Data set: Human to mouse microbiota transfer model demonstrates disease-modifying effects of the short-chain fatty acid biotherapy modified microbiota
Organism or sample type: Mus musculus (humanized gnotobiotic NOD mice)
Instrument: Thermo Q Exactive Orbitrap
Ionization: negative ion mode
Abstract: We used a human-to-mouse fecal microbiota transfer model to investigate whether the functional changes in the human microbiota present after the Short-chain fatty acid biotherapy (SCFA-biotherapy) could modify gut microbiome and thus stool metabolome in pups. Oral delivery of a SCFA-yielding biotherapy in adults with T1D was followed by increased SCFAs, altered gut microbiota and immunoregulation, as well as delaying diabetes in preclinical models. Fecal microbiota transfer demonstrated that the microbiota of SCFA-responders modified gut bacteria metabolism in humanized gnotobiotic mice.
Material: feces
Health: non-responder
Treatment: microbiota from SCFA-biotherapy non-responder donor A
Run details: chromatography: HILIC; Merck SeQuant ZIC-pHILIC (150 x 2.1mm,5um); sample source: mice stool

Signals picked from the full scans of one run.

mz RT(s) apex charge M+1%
461.2484 185 2.9e6 1 25
465.3037 187 4.7e7 - -
493.3351 187 1.3e7 1 32
479.3193 187 7.6e6 - -
491.3194 187 6.2e6 1 35
467.3065 187 3.2e6 1 18
477.3040 188 7.2e6 - -
573.4517 188 2.8e6 - -
479.2832 190 3.1e6 - -
466.3071 191 1.4e7 - -
475.2881 191 3.3e6 - -
507.3137 192 7.5e6 1 35
365.3420 192 3.7e6 1 29
481.2987 193 5.8e6 - -
337.3111 193 5.2e6 1 22
593.4775 193 3.9e6 - -
509.3280 193 3.9e6 - -
311.2955 194 7.3e6 - -
567.4616 195 3.4e6 - -
310.2832 197 5.5e6 - -
325.1838 197 4.6e6 - -
297.1531 198 3.1e6 - -
329.2486 199 3.5e7 - -
355.2851 199 9.2e6 1 33
497.2924 199 3.9e6 - -
283.2647 200 1.2e8 1 23
309.2798 200 2.4e7 - -
307.2646 200 8.6e6 - -
493.2940 200 6.6e6 1 40
270.2518 200 4.0e6 - -
304.2361 201 1.1e7 - -
445.3322 201 3.3e6 - -
311.1685 202 6.4e6 - -
297.2797 202 3.7e6 - -
327.2329 202 5.4e7 1 27
305.2485 202 3.5e7 1 26
330.2518 202 9.3e6 - -
295.2639 202 5.5e6 - -
281.2484 203 9.4e8 1 20
303.2329 203 4.4e7 - -
331.2644 203 7.1e6 1 29
562.4910 203 5.0e6 - -
279.2931 203 4.8e6 - -
302.2203 203 4.3e6 - -
314.1193 204 3.3e6 - -
559.4722 205 9.7e6 1 34
211.1338 205 5.8e6 - -
339.1998 205 2.8e6 - -
563.5017 206 6.5e6 1 44
187.0974 206 5.5e6 - -
551.3022 206 2.8e6 - -
256.2361 207 9.8e7 - -
267.2328 207 2.1e7 1 19
561.4876 207 1.1e7 - -
469.2565 207 4.9e6 - -
327.2528 207 4.6e6 - -
537.4876 207 4.2e6 - -
467.2763 207 3.2e6 - -
339.3269 207 2.7e6 - -
279.2327 208 1.4e9 1 20
277.2171 208 2.0e8 1 19
301.2173 208 1.6e7 - -
315.1274 208 5.3e6 2 51
486.2591 208 3.1e6 - -
269.2486 209 1.8e7 - -
281.2805 209 7.3e6 - -
471.7522 209 3.0e6 - -
255.2327 210 5.3e8 - -
241.2171 210 2.1e8 1 17
227.2014 210 4.6e7 1 21
279.2009 210 1.2e7 - -
309.2069 210 4.7e6 - -
285.2431 210 3.9e6 - -
253.2171 211 8.1e7 1 19
322.1166 211 1.2e7 - -
483.2719 211 6.7e6 - -
509.2880 211 5.3e6 - -
535.4721 211 4.9e6 - -
299.2591 212 5.9e7 1 19
295.2277 212 3.5e7 1 21
289.1279 212 2.2e7 - -
293.2120 212 1.4e7 1 25
257.2390 212 1.0e7 - -
279.2584 212 6.4e6 - -
279.1915 212 5.8e6 - -
285.2705 212 4.0e6 - -
343.2276 212 3.7e6 - -
633.5080 212 3.4e6 - -
251.2014 212 3.2e6 - -
635.5241 212 3.2e6 - -
279.2742 214 4.9e6 - -
353.2694 214 3.4e6 - -
225.1857 214 2.9e6 - -
254.1252 214 2.8e6 - -
322.6182 215 5.5e6 - -
239.2015 215 2.8e6 - -
297.2433 216 7.9e7 1 22
271.2278 216 1.1e7 1 22
213.1858 216 6.2e6 - -
369.2646 216 3.0e6 - -
199.1701 217 8.4e6 - -
579.2626 217 3.8e6 - -
269.2120 217 3.4e6 - -
311.2225 218 1.2e7 - -
279.1748 218 5.2e6 - -
320.2280 218 4.5e6 - -
226.1118 220 8.7e6 2 33
553.3186 220 2.8e6 - -
313.2383 221 7.0e7 1 22
281.1304 221 5.0e7 2 34
569.3123 221 3.6e6 - -
261.1783 221 3.3e6 - -
312.2279 221 3.0e6 - -
283.1914 221 2.8e6 - -
377.2323 221 2.8e6 - -
289.6296 222 8.4e6 - -
255.1331 222 7.8e6 - -
563.2673 222 3.8e6 - -
293.1761 222 3.7e6 - -
488.2756 223 1.0e7 1 38
269.1757 223 4.6e6 - -
171.1391 223 3.6e6 - -
486.2239 223 3.1e6 - -
323.1246 224 1.6e7 2 44
279.2925 224 2.9e6 - -
483.3107 225 6.0e6 - -
583.2765 226 4.2e6 - -
324.2174 227 3.3e6 - -
486.3303 227 3.3e6 - -
315.2543 228 1.5e7 1 22
316.1347 228 5.5e6 2 40
179.0911 229 9.8e6 2 32
263.1302 229 3.7e6 - -
322.2434 230 4.3e6 - -
482.2520 232 3.7e6 - -
157.1232 232 1.6e7 1 10
359.1892 232 6.0e6 1 26
531.2980 232 3.6e6 - -
281.1978 232 2.9e6 - -
485.3268 234 9.2e6 - -
279.1739 237 3.2e6 - -
566.2865 239 3.1e6 - -
297.1127 240 7.6e6 - -
287.2226 240 4.3e6 - -
155.1076 241 5.7e6 - -
279.1842 241 4.4e6 - -
247.1625 241 4.3e6 - -
476.2770 241 2.8e6 - -
282.1383 243 6.8e7 - -
291.1363 244 4.6e6 - -
279.2585 245 3.0e6 - -
556.3246 246 3.4e6 - -
282.6399 247 2.6e7 - -
331.2483 248 8.1e6 - -
329.2329 250 1.7e7 - -
339.1559 250 1.5e7 - -
565.2831 251 7.8e6 - -
438.2621 251 3.4e7 - -
452.2779 251 2.3e7 1 28
403.2698 251 1.8e7 1 23
480.3111 252 3.2e6 - -
279.2837 253 2.9e6 - -
487.3421 254 1.9e7 - -
581.2787 254 5.5e6 - -
330.2355 254 3.2e6 - -
375.1842 255 3.0e6 - -
290.6375 257 2.2e7 - -
324.1315 257 4.0e6 - -
424.2468 258 6.2e6 - -
401.2538 258 2.8e6 - -
457.3682 259 2.3e7 - -
290.1358 260 5.4e7 - -
439.2655 260 8.1e6 - -
488.3455 260 6.7e6 - -
471.3469 260 4.1e6 - -
518.3196 260 3.6e6 - -
296.1636 263 3.6e6 2 35
473.3628 265 1.2e7 - -
458.3716 265 8.3e6 - -
221.0276 265 3.0e6 - -
517.3168 266 9.0e6 - -
297.1710 269 7.8e6 2 37
301.1443 269 2.8e6 - -
241.0871 270 4.6e6 - -
250.1542 270 4.4e6 - -
514.2839 270 1.0e7 - -
391.2860 270 7.7e6 - -
489.3562 270 4.2e6 1 32
393.2274 273 4.5e6 - -
251.0559 274 7.1e6 - -
340.1591 274 3.2e6 - -
405.2642 275 1.3e7 1 31
182.0458 275 2.9e6 - -
582.2820 275 2.8e6 - -
399.1920 276 4.3e6 - -
474.3665 276 4.2e6 - -
277.1562 276 3.8e6 - -
229.1554 277 5.9e6 - -
503.3365 277 5.6e6 - -
273.0767 277 2.9e6 - -
